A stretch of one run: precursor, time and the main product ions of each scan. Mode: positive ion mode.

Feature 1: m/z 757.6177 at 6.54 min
{"m_z": [146.9817, 184.0728, 185.0753, 362.2719, 502.2924, 503.2931, 552.5061, 574.4874, 614.5213, 616.5237, 698.4766, 725.5259, 734.5753, 735.5727, 736.5744, 737.5776, 739.6160, 753.5997, 754.5391, 757.6160], "i": [1, 31, 1, 1, 1, 1, 2, 4, 1, 1, 7, 3, 2, 5, 5, 2, 1, 1, 1, 100]}

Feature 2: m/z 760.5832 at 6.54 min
{"m_z": [86.0977, 124.9993, 166.0620, 184.0715, 184.8553, 184.9675, 185.0639, 185.1671, 478.3284, 496.3372, 504.3425, 522.3531, 577.5161, 758.1475, 760.5776], "i": [1, 3, 1, 24, 4, 1, 3, 1, 1, 2, 1, 1, 1, 7, 100]}

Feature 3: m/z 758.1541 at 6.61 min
{"m_z": [125.0024, 184.0729, 281.0507, 617.5360], "i": [4, 100, 2, 3]}

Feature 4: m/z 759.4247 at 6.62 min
{"m_z": [124.9967, 184.0722, 185.0737, 186.0776, 605.5470, 756.5535, 757.5519], "i": [4, 100, 18, 4, 30, 4, 3]}

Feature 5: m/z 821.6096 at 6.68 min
{"m_z": [184.0723, 185.0759, 605.5474, 680.5569, 763.5906, 804.5714, 821.6195], "i": [13, 2, 50, 2, 4, 9, 100]}

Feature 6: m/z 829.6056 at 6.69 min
{"m_z": [102.0555, 279.2665, 307.2966, 324.2881, 352.3194, 363.2880, 391.3180, 496.3007, 524.3312, 544.3002, 572.3303, 595.5427, 613.5522, 644.5688, 771.6044, 812.5754, 829.6011], "i": [17, 3, 2, 8, 8, 6, 7, 3, 3, 19, 20, 2, 91, 6, 7, 100, 63]}

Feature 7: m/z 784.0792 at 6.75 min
{"m_z": [146.9866, 184.0727, 185.0766, 506.3558, 507.3630, 577.5033, 577.5261, 578.5212, 599.4982, 600.5129, 600.5320, 601.5112, 627.5160, 628.5509, 713.4467, 714.4517, 724.4941, 724.5314, 725.4984, 749.5226, 760.5753, 761.5704, 762.6039, 774.6116, 780.5821, 782.5759], "i": [5, 100, 8, 2, 5, 15, 4, 10, 2, 10, 2, 6, 5, 10, 9, 4, 22, 5, 9, 4, 17, 6, 19, 3, 7, 13]}

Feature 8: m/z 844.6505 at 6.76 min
{"m_z": [184.0727, 659.5870, 703.5619, 786.5988], "i": [12, 11, 3, 100]}

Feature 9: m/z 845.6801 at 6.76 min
{"m_z": [184.0727, 660.5902, 704.5663, 786.5963, 787.6026], "i": [13, 4, 4, 8, 100]}

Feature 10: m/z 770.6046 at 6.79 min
{"m_z": [184.0729, 627.5312, 628.5355, 629.5389, 770.5975], "i": [19, 1, 2, 14, 100]}

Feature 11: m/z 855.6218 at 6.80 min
{"m_z": [102.0561, 307.3000, 352.3182, 389.3056, 524.3370, 570.3161, 621.5540, 639.5661, 670.5733, 797.6188, 838.5901, 855.6120], "i": [17, 4, 18, 15, 4, 35, 3, 90, 4, 17, 100, 79]}

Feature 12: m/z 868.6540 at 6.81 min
{"m_z": [184.0735, 683.5920, 810.5951], "i": [9, 70, 100]}

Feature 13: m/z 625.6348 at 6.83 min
{"m_z": [88.1126, 264.2754, 502.4946, 520.5111, 538.5103, 538.5330, 552.3423, 608.3946], "i": [100, 23, 12, 62, 15, 6, 19, 28]}

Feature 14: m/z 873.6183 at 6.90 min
{"m_z": [184.0719, 657.5786, 786.5957, 815.6202, 856.6039], "i": [2, 100, 8, 10, 16]}

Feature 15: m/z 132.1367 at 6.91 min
{"m_z": [58.0687, 72.0825, 73.0927, 74.0621, 86.0982, 90.0941, 100.1128, 114.1289, 115.1357, 132.1390], "i": [10, 4, 3, 2, 92, 4, 4, 6, 4, 100]}

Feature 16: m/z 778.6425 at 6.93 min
{"m_z": [184.0728, 387.2861, 388.2918, 389.2963, 390.2756, 391.2791, 414.3064, 415.3109, 637.5535, 720.5870], "i": [14, 3, 5, 4, 2, 2, 4, 4, 46, 100]}

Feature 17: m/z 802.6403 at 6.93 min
{"m_z": [184.0725, 185.0755, 387.2893, 389.3023, 390.2761, 413.3034, 416.2900, 536.3115, 603.5322, 661.5528, 744.5873], "i": [20, 3, 4, 4, 22, 41, 2, 4, 3, 21, 100]}

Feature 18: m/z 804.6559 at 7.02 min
{"m_z": [184.0726, 663.5709, 746.6032, 804.6526], "i": [12, 4, 100, 23]}

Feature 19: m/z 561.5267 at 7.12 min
{"m_z": [88.0767, 88.1138, 89.1169, 207.0961, 279.2651], "i": [8, 100, 22, 2, 4]}

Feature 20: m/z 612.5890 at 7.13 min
{"m_z": [59.0633, 60.0663, 264.2610, 282.2704, 535.5299, 577.5925, 612.5876], "i": [12, 4, 5, 1, 7, 4, 100]}

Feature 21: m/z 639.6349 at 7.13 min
{"m_z": [88.1143, 167.1500, 184.0698, 264.2569, 264.2683, 311.2946, 504.5127, 516.5173, 524.4795, 534.4992, 534.5188, 534.5402, 552.5256, 639.6339], "i": [32, 1, 1, 4, 5, 3, 1, 4, 18, 3, 19, 5, 14, 100]}

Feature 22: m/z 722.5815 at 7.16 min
{"m_z": [579.5291, 580.5361, 581.5378], "i": [10, 15, 100]}

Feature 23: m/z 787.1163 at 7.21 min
{"m_z": [124.9983, 184.0726, 185.0762, 579.5257, 602.5328, 752.5377, 755.5839, 762.5765, 762.6023, 763.5620, 763.6035, 768.5896, 769.6269, 784.5701, 784.6077, 785.5947], "i": [4, 100, 14, 4, 2, 3, 2, 4, 6, 3, 10, 2, 2, 8, 5, 7]}

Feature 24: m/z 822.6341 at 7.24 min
{"m_z": [184.0728, 681.5784, 721.5480, 764.6042, 822.6302], "i": [11, 19, 1, 2, 100]}

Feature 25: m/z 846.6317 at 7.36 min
{"m_z": [184.0724, 606.5521, 661.5977, 661.6213, 663.5699, 705.5784, 784.5052, 786.5067, 787.5537, 788.6124, 846.6253], "i": [6, 1, 4, 1, 2, 23, 1, 2, 9, 36, 100]}

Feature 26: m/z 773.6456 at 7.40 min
{"m_z": [184.0730, 185.0757, 631.5649, 632.5673], "i": [37, 4, 7, 100]}

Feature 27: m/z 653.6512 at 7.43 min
{"m_z": [88.1138, 252.2644, 264.2667, 282.2744, 530.5276, 548.5395, 566.5488, 653.6526], "i": [29, 1, 7, 1, 2, 28, 10, 100]}

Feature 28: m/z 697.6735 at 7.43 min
{"m_z": [86.0986, 132.1386, 580.5492, 582.5419, 599.4932, 615.4828, 624.3761, 680.4537, 697.6747], "i": [2, 100, 5, 12, 3, 3, 2, 4, 88]}

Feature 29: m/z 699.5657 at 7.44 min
{"m_z": [59.0645, 116.1074, 132.1379, 133.1392, 134.1447, 264.2700, 350.3400, 350.3564, 398.3121, 429.2246, 548.5271, 566.5251, 566.5436, 579.5317, 584.5192, 601.5145, 682.3853, 682.4701, 682.5770, 699.5695], "i": [12, 2, 13, 9, 2, 3, 2, 7, 1, 2, 8, 3, 4, 29, 2, 35, 4, 4, 8, 100]}

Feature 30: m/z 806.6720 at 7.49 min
{"m_z": [143.1540, 184.0736, 390.2762, 417.3349, 663.4501, 665.5837, 748.6184], "i": [3, 10, 3, 8, 3, 21, 100]}

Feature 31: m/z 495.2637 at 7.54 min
{"m_z": [57.0718, 327.0754, 383.1409, 413.2608, 439.2031, 495.2651], "i": [1, 15, 16, 1, 26, 100]}

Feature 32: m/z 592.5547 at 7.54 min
{"m_z": [250.2559, 262.2514, 264.2676, 280.2608, 290.2810, 308.2925, 556.5361, 574.5516, 592.5565], "i": [2, 27, 9, 5, 8, 2, 12, 100, 56]}

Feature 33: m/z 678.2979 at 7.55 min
{"m_z": [184.0711, 537.5078, 580.5258, 580.5526], "i": [68, 19, 100, 80]}

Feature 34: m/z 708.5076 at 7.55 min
{"m_z": [439.2019, 495.2647, 551.3265, 565.5576, 566.5566, 567.5607, 607.3879, 663.4494, 708.5082], "i": [2, 10, 15, 1, 2, 11, 24, 51, 100]}

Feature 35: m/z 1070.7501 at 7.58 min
{"m_z": [495.2581, 551.3268, 607.3878, 663.4474, 680.4727, 1070.7483], "i": [3, 3, 11, 100, 28, 18]}

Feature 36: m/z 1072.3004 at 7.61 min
{"m_z": [221.0847, 223.0633, 266.9990, 281.0509, 297.0853, 341.0188, 355.0695, 371.1005, 415.0302, 429.0866, 445.1183, 503.1053, 519.1383, 577.1350, 593.1494, 664.4474, 667.1617, 815.2335, 1021.2301, 1037.2697, 1072.3042], "i": [1, 1, 1, 3, 1, 3, 11, 12, 1, 8, 9, 4, 2, 1, 1, 1, 1, 1, 1, 9, 100]}

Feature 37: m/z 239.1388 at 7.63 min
{"m_z": [59.0514, 77.0446, 84.0465, 84.0829, 105.0349, 110.0254, 119.0862, 127.0489, 127.0858, 128.0303, 137.0784, 138.0948, 152.0702, 155.0468, 155.0583, 155.0882, 163.0749, 180.0442, 197.0905, 197.1559, 221.0925, 222.1531, 224.1301, 239.1374], "i": [4, 4, 1, 6, 15, 1, 5, 7, 2, 6, 1, 3, 3, 9, 4, 2, 19, 2, 15, 1, 2, 3, 1, 100]}

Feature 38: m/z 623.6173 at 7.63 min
{"m_z": [59.0644, 281.2917, 282.2786, 299.3043, 309.3244, 310.3093, 327.3351, 565.5637, 621.6206, 623.6154], "i": [22, 1, 1, 1, 1, 1, 1, 12, 1, 100]}

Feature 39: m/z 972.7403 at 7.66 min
{"m_z": [262.2450, 264.2672, 565.5652, 600.6234, 612.6047, 630.6187, 648.6261, 730.5815, 792.6767, 912.5718, 912.6505, 914.6060, 954.7263, 955.8566, 955.8979, 972.7358], "i": [1, 6, 29, 2, 8, 51, 13, 1, 5, 3, 3, 2, 72, 13, 2, 100]}

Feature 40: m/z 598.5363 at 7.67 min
{"m_z": [285.2321, 299.2591, 311.2586, 313.2731, 325.2696, 327.2878, 339.2892, 563.4981, 581.5095, 598.5381], "i": [2, 11, 8, 17, 15, 10, 10, 100, 9, 41]}

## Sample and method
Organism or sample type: Homo sapiens
Study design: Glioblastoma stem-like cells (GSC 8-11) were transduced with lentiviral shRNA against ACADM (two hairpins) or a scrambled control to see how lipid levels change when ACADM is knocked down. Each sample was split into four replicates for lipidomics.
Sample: strain: GSC 8-11; material: cultured cells; genotype: scrambled shRNA control
Dataset: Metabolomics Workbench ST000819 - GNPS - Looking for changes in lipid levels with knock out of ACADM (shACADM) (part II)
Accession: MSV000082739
